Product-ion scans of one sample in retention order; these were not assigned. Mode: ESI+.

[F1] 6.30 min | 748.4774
272.2050 8
314.2123 4
333.1982 4
336.1938 14
337.1998 5
374.2357 7
375.2486 100
375.3521 3
376.2519 29
377.2560 8
396.2164 62
397.2199 16
398.2211 6

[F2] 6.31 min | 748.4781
272.2001 4
314.2155 6
336.1950 13
374.2342 3
375.2493 100
376.2531 27
377.2581 5
396.2172 42
397.2188 12
398.2160 4

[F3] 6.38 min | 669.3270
493.2251 4
494.2245 6
495.2384 5
495.2786 3
507.2463 3
525.2496 3
526.2646 3
549.2441 3
567.2563 26
568.2600 9
595.2511 3
596.2623 4
599.2932 3
600.2920 3
609.3001 21
610.3060 8
611.3142 5
627.2806 39
628.2810 21
629.2883 6
637.3031 4
669.3274 100

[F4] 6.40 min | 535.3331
139.1089 7
169.1559 8
237.1462 34
282.2416 5
290.1678 7
310.2349 6
332.2201 15
333.2220 10
334.2201 5
336.1833 5
338.2392 7
350.2296 7
351.2168 7
422.2638 6
458.3271 6
465.3067 5
535.3322 100

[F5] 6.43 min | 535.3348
109.1037 4
137.1334 8
149.1367 5
226.1059 4
237.1454 31
238.1457 9
291.2156 4
300.1915 4
310.2344 9
332.2155 18
333.2201 5
336.1747 6
339.1979 4
350.2292 9
352.2477 4
373.2624 5
412.2961 4
418.9662 6
464.2975 5
466.2972 4
488.2451 7
535.3344 100

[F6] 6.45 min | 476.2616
95.0888 2
125.0967 2
136.0341 1
138.0528 2
218.1604 2
237.1063 2
244.1302 5
244.2458 2
262.1411 15
263.1451 3
277.2174 2
287.2332 2
331.6575 2
335.1854 2
350.1379 2
362.1929 4
363.1797 3
417.2729 2
440.2678 3
440.2983 4
476.2615 100

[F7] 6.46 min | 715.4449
271.1412 3
317.1775 19
318.1844 5
333.2096 3
335.1866 22
336.1917 4
353.2000 9
354.2005 3
361.2360 6
362.2322 3
375.2507 100
376.2537 21
377.2605 6
378.2603 3
382.2364 8
715.4483 11

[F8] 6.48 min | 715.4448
317.1799 22
333.2037 5
335.1877 35
336.1891 4
353.1949 4
361.2326 6
375.2491 100
376.2541 20
377.1983 7
377.2574 11
382.2347 4
715.4459 10

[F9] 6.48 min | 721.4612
104.9910 10
241.0939 9
318.1909 6
318.2759 10
321.1752 7
323.1940 42
324.1902 12
335.1998 9
337.1908 6
353.2044 5
361.2327 20
382.2370 75
382.2707 100
383.1678 8
383.2167 78
383.2758 32
384.2262 23
384.2846 12
385.2235 6
385.2791 6
399.1970 5
701.4525 8

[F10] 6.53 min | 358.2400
109.1005 33
119.0869 28
123.1155 30
133.1036 70
137.1326 27
150.0607 65
223.1536 26
279.1727 30
279.2324 100
280.2311 63
296.2862 42
300.2028 39
300.2351 46
301.2144 65
317.1766 34
318.2451 60
335.1896 29

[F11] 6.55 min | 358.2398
95.0848 88
107.0853 46
121.0804 54
132.0901 43
133.0984 76
150.0581 92
209.1855 36
211.2149 36
223.1676 31
243.2090 29
279.2311 100
280.2329 38
301.2108 51
318.2462 88
319.2340 39
335.1832 42
356.2842 43

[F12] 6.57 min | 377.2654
116.0607 6
221.1444 8
314.2180 4
315.2106 5
333.2225 7
335.1976 4
375.2493 56
377.2643 100

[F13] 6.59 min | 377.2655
135.1171 10
163.0820 7
237.1431 7
273.2094 8
299.1990 5
314.2146 5
315.2198 10
319.2689 5
333.2329 6
375.1528 5
375.2510 90
377.2651 100

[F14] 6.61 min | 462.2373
157.0588 6
162.0879 5
167.1094 8
178.0873 7
213.0670 5
217.0793 8
250.1788 13
254.1796 7
265.2074 5
303.1761 5
315.1629 17
395.2379 10
409.2162 8
425.2673 11
426.2596 9
462.2364 100

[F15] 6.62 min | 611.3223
149.0103 8
175.0112 8
297.2328 7
317.1893 10
331.1359 9
333.1797 10
481.2279 8
509.2121 9
509.2532 22
541.2833 12
542.2946 8
551.2961 10
568.2651 7
569.1896 7
569.2740 69
570.1902 5
570.2789 28
571.2722 9
584.3133 6
609.3074 7
609.3845 6
611.3226 100

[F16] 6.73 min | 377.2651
121.1032 3
159.1110 4
267.9858 4
309.1760 3
318.2427 4
375.1923 4
375.2481 12
377.2642 100

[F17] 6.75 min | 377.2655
159.0835 6
191.1339 7
260.8200 6
277.0824 7
315.1632 10
335.1866 5
375.2432 11
377.2663 100

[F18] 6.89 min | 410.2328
118.0731 6
159.1137 5
286.2188 9
287.2212 11
328.2241 4
329.2362 4
350.2080 16
407.2826 4
410.2320 100

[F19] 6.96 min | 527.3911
128.0633 4
524.2800 5
527.3895 100

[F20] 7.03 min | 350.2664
151.0969 5
165.0026 6
268.2619 21
291.1982 5
348.2566 7
350.2652 100

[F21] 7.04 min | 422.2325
120.0898 7
241.1992 7
298.2083 7
298.2306 10
337.2039 4
362.2125 21
363.2144 5
393.7351 8
422.2319 100

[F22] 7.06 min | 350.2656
268.2310 5
268.2604 10
290.2408 6
350.2661 100

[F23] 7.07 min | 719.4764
225.1664 4
250.0721 5
319.1938 17
320.1982 6
337.2059 100
338.2094 26
339.2096 8
355.2170 8
356.2194 9
357.2290 6
363.2491 17
364.2599 5
377.2231 12
377.2663 11
379.2215 13
379.2794 6
382.2357 5
392.2449 4
397.2279 6
437.2767 5
659.4570 9
719.4753 23

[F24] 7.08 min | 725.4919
104.9902 15
107.0846 5
195.1159 5
276.1175 9
323.1925 5
325.2096 41
326.2126 17
327.2257 16
338.2070 8
362.1686 5
363.2449 17
364.2475 6
384.2139 7
385.2296 100
386.2335 19
386.2953 6
387.2494 12
388.2432 55
389.2512 6
391.2430 4
605.3312 4
722.4788 6

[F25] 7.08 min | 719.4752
138.0492 6
153.0037 6
319.1920 31
320.1997 14
337.2033 100
338.2048 21
355.2142 28
356.2182 14
360.2195 9
363.2505 29
364.2104 7
364.2573 9
376.1754 7
377.2645 19
377.3095 6
378.2125 6
379.2236 27
380.2223 9
383.2131 6
397.2291 10
659.4591 8
719.4783 41

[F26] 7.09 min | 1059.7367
319.1923 37
320.1980 6
337.2040 100
338.2062 16
355.2146 17
356.2173 6
379.2146 16
380.2188 3
385.2328 8
397.2245 33
398.2236 5
415.2329 5
719.4745 88
720.4763 43
721.4843 8
725.4891 5

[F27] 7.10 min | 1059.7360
104.9925 3
319.1927 32
320.1932 9
325.2122 4
337.2038 100
338.2067 16
339.2042 5
355.2145 20
356.2186 5
379.2139 19
385.2278 10
397.2234 35
398.2295 10
399.2218 3
659.4525 5
719.3768 4
719.4731 83
720.4780 29
721.4769 5
725.4890 3

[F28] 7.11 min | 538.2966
168.0965 5
196.0932 9
310.1644 12
311.1721 4
337.1659 4
365.1913 6
366.1883 5
383.1967 7
536.2109 4
538.2955 100

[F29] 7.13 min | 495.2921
105.0716 4
109.0992 6
135.1163 6
137.1314 7
147.1188 3
149.0883 4
149.1305 4
159.1211 5
175.1481 4
234.2263 5
263.2311 4
375.2494 4
390.6664 5
433.2892 3
435.2669 6
436.1812 3
493.3084 9
495.2909 100

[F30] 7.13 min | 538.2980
131.0887 7
168.1019 13
173.0957 6
261.2253 13
279.2278 8
310.1597 21
363.2523 6
365.1882 8
410.2081 9
462.3112 7
535.2338 15
536.1982 6
538.2965 100

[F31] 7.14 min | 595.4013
223.0941 3
256.2679 3
301.1990 5
317.1784 82
317.3317 4
318.1799 26
319.1871 5
335.1887 100
336.1529 4
336.1913 36
337.1865 5
353.1991 10

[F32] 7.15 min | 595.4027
301.2008 10
317.1772 69
318.1811 19
319.1894 4
335.1878 100
336.1937 26
337.1912 7
353.1972 9

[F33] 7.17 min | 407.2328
149.0234 14
167.0357 4
284.2569 7
299.0575 4
311.0576 8
326.2727 4
326.3545 5
327.2695 5
328.1414 5
328.2821 7
335.1941 5
347.2146 7
347.2986 5
348.2011 4
348.2505 62
349.2171 5
349.2517 16
355.1134 4
405.2794 5
407.2299 100

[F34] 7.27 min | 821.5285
340.2300 10
340.2828 5
362.2112 24
362.2632 18
363.2172 7
363.2514 6
364.2494 3
422.2325 100
422.2857 48
423.2363 21
423.2873 13
424.2348 9

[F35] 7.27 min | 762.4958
340.2308 8
340.2825 10
362.2123 27
362.2650 23
363.2141 14
363.2583 6
364.2108 4
422.2320 100
422.2873 72
423.2375 26
423.2889 19
424.2289 8
424.2962 4
425.2329 3

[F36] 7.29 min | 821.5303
105.0688 7
141.0725 8
218.1221 9
303.2369 6
317.1779 14
335.1866 22
336.1859 9
340.2856 15
362.2073 25
362.2688 21
363.2552 17
364.2492 13
365.2576 7
419.2278 5
422.1483 6
422.2320 100
422.2852 52
423.2361 26
423.2893 28
424.2417 8
480.1787 6
819.3428 7

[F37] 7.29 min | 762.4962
255.1521 4
298.2168 3
321.2001 4
340.2290 10
341.2325 4
341.2836 5
362.2108 27
362.2629 20
362.7113 4
363.2142 11
363.2566 9
364.2097 4
420.2780 3
422.2319 100
422.2872 59
423.2356 21
423.2880 20
424.2346 7

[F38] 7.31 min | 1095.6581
559.3230 100
560.3255 38
561.3292 12

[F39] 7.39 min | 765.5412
364.2281 11
364.2812 32
365.2844 6
424.2491 100
425.2515 18
426.2483 5

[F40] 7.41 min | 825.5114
342.2460 6
364.2279 28
365.2308 5
424.2509 100
425.2526 48
426.2489 10

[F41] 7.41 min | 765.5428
364.2280 9
364.2817 29
365.2833 5
424.2489 100
425.2514 17
426.2481 5

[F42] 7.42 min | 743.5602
132.0481 6
150.0583 8
174.0585 7
192.0677 9
282.2789 30
283.2812 7
300.2345 44
300.2888 4
301.2366 8
318.2438 8
342.2449 49
342.3000 21
343.2484 11
343.3018 4
360.2553 12
361.2585 3
402.2665 100
403.2698 19
404.2646 5

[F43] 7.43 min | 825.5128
342.2461 8
364.2285 32
365.2310 5
424.2513 100
425.2525 51
426.2492 12

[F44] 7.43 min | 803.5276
132.0479 5
150.0580 7
174.0579 4
192.0681 8
300.2349 44
301.2380 7
318.2452 8
342.2455 51
343.2483 11
360.2559 12
402.2672 100
403.2698 25
404.2657 5

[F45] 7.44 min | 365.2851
121.1002 8
201.1614 6
245.1338 9
282.2783 33
283.2846 16
300.2386 6
363.2489 10
365.2831 100

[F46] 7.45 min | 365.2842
107.0868 6
110.0958 6
255.2108 4
282.2756 42
283.2355 5
283.2815 13
287.1501 5
293.1926 4
300.2258 4
302.2422 6
303.2309 6
304.2284 5
304.2623 4
363.2491 9
365.2818 100

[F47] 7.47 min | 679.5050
208.0846 4
282.2761 10
300.2749 3
303.1950 4
326.1929 5
342.2423 6
342.2859 9
343.2456 3
344.2414 6
364.2264 21
365.2265 5
424.1469 3
424.2474 100
425.2491 30
426.2489 14
494.4561 5
677.4772 5

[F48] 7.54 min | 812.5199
185.0788 5
300.2386 6
327.1323 6
331.1976 7
348.2514 4
349.2740 7
359.1917 6
364.2272 26
365.2310 13
367.1872 6
407.3072 4
409.2907 7
410.2695 54
411.2746 13
411.3541 6
412.2884 8
424.1707 4
424.2482 100
425.2510 37
426.2516 8
445.2552 5

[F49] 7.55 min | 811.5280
185.0733 3
246.1104 6
332.2051 3
342.2065 4
342.2446 5
362.2562 4
364.2255 20
365.2312 8
366.2271 6
409.2895 6
410.2667 47
411.2716 14
412.2744 8
414.1965 3
424.2464 100
425.2495 32
426.2398 13
444.2439 7
485.2792 4

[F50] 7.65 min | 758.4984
149.0978 6
184.0737 3
300.2319 6
342.2485 4
357.2375 87
358.2401 21
359.2393 5
364.1487 3
364.2267 11
365.2297 11
366.2398 3
417.2643 5
424.2477 100
425.1816 5
425.2510 23
426.2478 8

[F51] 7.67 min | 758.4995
129.0729 5
300.2363 4
315.1948 9
316.1992 4
342.2494 6
343.2481 5
357.2398 86
358.2435 33
364.2256 26
364.2856 3
365.2298 8
386.2750 5
424.2480 100
424.3607 7
425.2527 17
426.2568 12

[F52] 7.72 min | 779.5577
184.0728 6
311.1775 8
342.2487 8
364.2257 29
365.2314 6
365.2598 7
365.2913 8
375.2871 9
376.3162 12
378.2957 41
379.3004 22
387.2505 5
424.2467 100
425.2132 11
425.2488 41
426.2484 19
427.2409 8
435.3075 18
450.2733 9
501.3234 7

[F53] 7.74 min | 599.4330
105.0706 6
133.0659 5
143.0905 5
145.1006 6
148.1258 6
157.0968 4
168.0942 6
205.1619 5
217.1615 10
319.1596 4
319.1940 33
320.1953 7
321.2253 11
337.2051 100
338.2083 19
339.2289 7
341.2062 7
355.2136 18
356.2145 9
362.2647 4
559.3314 4
597.3192 4

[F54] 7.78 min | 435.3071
107.0822 5
149.1319 5
172.9990 5
261.0967 5
278.2122 3
317.2043 6
339.2233 4
355.1938 7
358.2445 4
375.2860 11
376.2845 9
377.2965 5
433.3268 6
435.3076 100

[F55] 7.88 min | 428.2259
120.0440 3
136.0238 4
149.1140 2
149.1319 7
151.1451 3
157.0681 3
165.1638 4
189.1733 4
193.2002 3
194.0812 2
205.1946 3
222.1199 3
275.2716 2
346.2177 3
368.2021 7
368.2719 4
370.1919 6
379.2560 2
386.2848 2
425.2737 2
426.2673 2
428.2268 100

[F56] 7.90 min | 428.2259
109.1043 1
112.0784 1
121.0520 1
136.0232 1
149.1324 1
194.0761 1
276.2321 2
293.2884 1
306.1987 2
322.2133 1
337.1956 1
346.2207 1
347.2261 2
368.1615 1
368.2066 4
369.2049 1
369.2651 1
370.1981 1
425.3002 1
428.2263 100

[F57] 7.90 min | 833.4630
346.2231 7
368.2059 5
428.2255 100
429.2274 27
430.2250 13

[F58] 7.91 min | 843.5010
356.2600 5
378.2432 16
379.2478 4
428.2248 27
429.2267 8
430.2213 5
435.3080 19
436.3086 9
438.2637 100
439.2661 30
440.2663 10

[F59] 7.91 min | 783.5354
136.0261 11
204.1052 7
296.2945 16
318.2738 6
346.2147 11
368.1963 5
375.1812 8
376.3171 18
378.2966 100
379.2518 9
379.2961 30
380.2899 10
428.2267 75
429.2285 27
430.2220 14
431.2059 9
438.2628 24
438.3271 7
439.2638 6
440.2599 7
442.2970 8
544.2230 7

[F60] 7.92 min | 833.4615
346.2213 6
368.1995 7
424.2513 4
428.2251 100
429.2296 31
430.2243 11

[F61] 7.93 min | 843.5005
354.0778 3
356.2620 3
375.2877 4
376.2832 4
377.2990 9
378.2425 19
378.3041 4
424.2407 4
428.2238 49
429.2291 10
430.2236 5
435.2672 5
435.3069 21
436.3146 5
437.3215 43
438.2632 100
438.3289 15
439.2655 37
440.2644 6
441.2712 3

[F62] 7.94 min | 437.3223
119.0770 3
147.1188 3
314.2477 5
337.1986 2
355.1899 4
360.2436 3
377.2994 10
378.2383 4
378.3002 2
417.9717 3
423.3223 5
435.2541 5
435.3051 27
437.3199 100

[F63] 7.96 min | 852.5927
375.2838 6
377.3037 13
378.2441 5
378.3098 5
435.3022 10
436.3128 9
437.3209 100
437.3720 7
438.2535 19
438.3280 39
439.2649 8
439.3313 7
450.3232 9
807.9980 5

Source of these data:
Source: Alcyonacea (coral)
Instrument: maXis 4G
Preparation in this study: Extracts analysed on a maXis 4G Q-TOF mass spectrometer.
Study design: Extracts of coral samples and some cyanobacterial collections were profiled by LC-MS/MS for a GNPS molecular networking survey.
Material: coral extract
Method: maXis 4G, LC-MS/MS
Study: SIO coral
MassIVE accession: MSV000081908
